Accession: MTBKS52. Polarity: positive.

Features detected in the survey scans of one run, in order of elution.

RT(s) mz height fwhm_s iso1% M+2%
109 646.167 2.8e1 3 - -
109 516.137 2.6e1 4 - -
109 556.139 2.2e1 3 - -
109 338.101 2.2e1 2 - -
109 314.073 1.0e1 2 - -
109 568.132 1.5e1 4 - -
110 113.963 1.9e1 5 - -
110 257.564 1.2e1 5 - -
110 816.283 1.9e1 4 - -
110 115.040 1.2e1 6 - -
111 245.082 1.8e1 4 - -
112 524.196 3.9e1 4 - -
112 159.034 2.3e1 3 - -
112 172.965 7.1e0 4 - -
112 189.958 2.9e1 5 - -
112 104.104 1.2e1 6 - -
112 145.015 1.1e1 6 - -
113 524.203 4.3e1 5 - -
113 119.047 3.6e1 6 - -
113 290.976 2.4e1 3 - -
113 189.036 8.1e0 5 - -
113 166.062 4.5e1 3 - -
113 355.080 3.6e1 4 - -
113 159.030 2.7e1 3 - -
113 347.067 2.0e1 5 - -
113 290.129 1.8e1 4 - -
113 830.292 9.1e0 5 - -
114 213.985 3.0e1 3 - -
114 279.097 1.3e1 5 - -
114 245.981 8.1e0 5 - -
114 102.054 8.1e0 4 - -
114 247.130 2.6e1 5 - -
115 142.052 2.1e1 4 - -
115 189.123 2.9e1 5 - -
115 219.054 2.2e1 5 - -
115 145.932 8.0e0 4 - -
116 158.003 1.1e1 4 - -
117 104.109 9.1e0 7 - -
118 260.163 3.9e1 5 - -
118 121.069 2.3e1 6 - -
